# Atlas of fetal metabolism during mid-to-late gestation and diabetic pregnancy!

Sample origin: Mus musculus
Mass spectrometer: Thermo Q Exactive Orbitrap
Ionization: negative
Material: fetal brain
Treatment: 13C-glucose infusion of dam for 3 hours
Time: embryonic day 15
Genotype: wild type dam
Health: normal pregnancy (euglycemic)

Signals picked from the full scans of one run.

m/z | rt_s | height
358.8794 | 187 | 1.5e4
252.0870 | 191 | 1.8e5
182.9346 | 191 | 1.1e5
198.9532 | 191 | 8.4e4
276.9310 | 191 | 5.8e4
255.0972 | 191 | 5.6e4
222.0762 | 191 | 4.7e4
149.0455 | 191 | 2.8e4
103.0272 | 191 | 1.7e4
297.9166 | 191 | 1.4e4
182.9376 | 194 | 1.1e5
218.0664 | 194 | 5.2e4
163.0251 | 194 | 3.9e4
158.0447 | 194 | 3.1e4
182.9548 | 197 | 8.5e4
218.0693 | 197 | 6.4e4
111.0493 | 197 | 6.3e4
218.1397 | 197 | 5.9e4
218.1863 | 197 | 5.8e4
446.1769 | 197 | 5.7e4
111.0066 | 197 | 5.4e4
427.1743 | 197 | 5.2e4
215.1028 | 197 | 3.1e4
184.9515 | 197 | 2.6e4
411.1434 | 197 | 2.1e4
162.0760 | 197 | 2.0e4
226.0475 | 197 | 1.6e4
186.0395 | 197 | 1.6e4
103.0108 | 197 | 1.5e4
111.0028 | 197 | 1.3e4
163.0703 | 200 | 2.1e5
218.1370 | 200 | 8.2e4
436.1134 | 200 | 7.1e4
182.9738 | 200 | 5.5e4
322.1070 | 200 | 5.0e4
254.0794 | 200 | 4.2e4
112.0156 | 200 | 3.3e4
166.0803 | 200 | 3.2e4
309.1118 | 200 | 2.7e4
259.0137 | 200 | 2.4e4
133.0006 | 200 | 2.2e4
704.3918 | 200 | 2.2e4
218.1476 | 200 | 2.0e4
186.0759 | 200 | 1.5e4
423.1432 | 200 | 1.3e4
280.9024 | 200 | 1.3e4
151.0111 | 203 | 7.9e4
110.9875 | 203 | 6.5e4
218.0174 | 203 | 6.5e4
163.0169 | 203 | 6.2e4
162.0670 | 203 | 4.6e4
381.1328 | 203 | 3.5e4
111.0227 | 203 | 3.2e4
182.0452 | 203 | 2.9e4
179.0339 | 203 | 2.9e4
310.1152 | 203 | 2.8e4
172.9935 | 203 | 2.7e4
207.0865 | 203 | 2.5e4
224.0822 | 203 | 2.4e4
382.1815 | 203 | 2.1e4
470.0446 | 203 | 2.1e4
300.0627 | 203 | 1.8e4
392.1189 | 203 | 1.5e4
314.1352 | 203 | 1.5e4
422.0355 | 203 | 1.5e4
136.9900 | 203 | 1.4e4
114.0183 | 203 | 1.3e4
258.9203 | 206 | 6.5e4
262.0666 | 206 | 5.9e4
215.0666 | 206 | 3.2e4
249.0621 | 206 | 3.1e4
256.0585 | 206 | 2.9e4
305.9769 | 206 | 2.5e4
218.1167 | 206 | 2.4e4
411.0886 | 206 | 1.7e4
218.0819 | 206 | 1.7e4
266.0888 | 206 | 1.7e4
334.0261 | 206 | 1.6e4
478.0304 | 206 | 1.6e4
71.0484 | 206 | 1.3e4
240.0846 | 209 | 2.4e5
392.0678 | 209 | 2.2e5
281.0984 | 209 | 1.8e5
322.0762 | 209 | 1.3e5
212.0013 | 209 | 1.3e5
400.0533 | 209 | 1.2e5
111.0503 | 209 | 4.2e4
194.9049 | 209 | 4.1e4
456.2340 | 209 | 3.8e4
379.1713 | 209 | 3.7e4
451.1721 | 209 | 3.5e4
321.0798 | 209 | 3.4e4
219.1000 | 209 | 2.4e4
344.1452 | 209 | 1.9e4
244.0991 | 209 | 1.7e4
137.9853 | 209 | 1.6e4
256.0766 | 209 | 1.5e4
429.1900 | 213 | 9.8e4
146.0808 | 213 | 4.3e4
256.0932 | 213 | 4.2e4
188.0553 | 213 | 3.7e4
459.1948 | 213 | 3.6e4
399.0570 | 213 | 3.2e4
445.1988 | 213 | 2.8e4
197.9568 | 213 | 2.4e4
218.0883 | 213 | 2.2e4
236.0039 | 213 | 1.9e4
218.0598 | 213 | 1.9e4
194.9390 | 213 | 1.4e4
346.0485 | 213 | 1.3e4
183.0285 | 216 | 1.1e5
218.1889 | 216 | 7.7e4
218.0144 | 216 | 5.1e4
184.9668 | 216 | 5.0e4
268.0822 | 216 | 2.3e4
95.0038 | 216 | 2.3e4
221.0292 | 216 | 1.9e4
363.1401 | 216 | 1.6e4
165.0546 | 216 | 1.6e4
180.0403 | 219 | 6.5e4
218.1136 | 219 | 6.0e4
218.1115 | 219 | 4.5e4
243.0801 | 219 | 3.8e4
185.0276 | 219 | 3.6e4
166.1099 | 219 | 2.7e4
184.9684 | 219 | 1.8e4
88.0390 | 222 | 7.3e4
120.9951 | 222 | 5.1e4
167.0145 | 222 | 2.3e4
182.9984 | 222 | 2.3e4
275.9345 | 222 | 1.9e4
94.9823 | 222 | 1.3e4
379.0145 | 226 | 1.8e5
408.1138 | 226 | 1.1e5
110.9743 | 226 | 4.6e4
370.9541 | 226 | 3.3e4
243.1342 | 226 | 2.9e4
166.0440 | 226 | 2.9e4
215.1278 | 226 | 2.8e4
178.0709 | 226 | 2.7e4
118.0212 | 226 | 2.2e4
489.1011 | 226 | 2.1e4
430.0953 | 226 | 2.0e4
185.1535 | 226 | 1.5e4
208.1179 | 229 | 2.1e5
137.9392 | 229 | 2.7e4
212.0533 | 229 | 2.6e4
407.1095 | 229 | 2.4e4
301.0717 | 229 | 2.1e4
355.0246 | 229 | 2.1e4
227.9914 | 229 | 2.0e4
461.9669 | 229 | 1.6e4
409.1281 | 229 | 1.6e4
339.9821 | 232 | 1.8e5
190.0168 | 232 | 1.7e5
187.9987 | 232 | 1.0e5
409.1817 | 232 | 8.0e4
142.0495 | 232 | 6.1e4
181.0260 | 232 | 6.0e4
144.0652 | 232 | 4.7e4
210.9851 | 232 | 4.6e4
100.0026 | 232 | 3.7e4
251.0779 | 232 | 3.6e4
148.0060 | 232 | 3.3e4
417.9594 | 232 | 3.2e4
112.0389 | 232 | 3.1e4
357.0963 | 232 | 3.0e4
340.0329 | 232 | 2.3e4
412.1118 | 232 | 1.7e4
371.0371 | 232 | 1.3e4
377.1048 | 235 | 7.1e4
166.0092 | 235 | 6.8e4
412.1919 | 235 | 2.8e4
202.0712 | 235 | 1.9e4
79.9555 | 238 | 9.8e4
164.0137 | 238 | 8.5e4
165.9606 | 238 | 7.6e4
166.0109 | 238 | 6.8e4
164.0492 | 238 | 6.3e4
400.1602 | 238 | 6.3e4
216.0867 | 238 | 6.3e4
400.0907 | 238 | 4.2e4
199.0375 | 238 | 3.3e4
96.0077 | 238 | 2.8e4
94.9546 | 238 | 2.1e4
230.1001 | 238 | 2.1e4
122.0233 | 238 | 1.7e4
221.1812 | 238 | 1.3e4
462.1719 | 241 | 2.1e5
183.0415 | 241 | 1.5e5
164.0569 | 241 | 7.9e4
166.0097 | 241 | 6.3e4
167.0161 | 241 | 5.0e4
364.0363 | 241 | 3.5e4
204.0324 | 241 | 3.3e4
147.0649 | 241 | 3.2e4
208.0602 | 241 | 2.8e4
72.9917 | 241 | 2.6e4
110.0345 | 241 | 2.5e4
250.0747 | 241 | 2.5e4
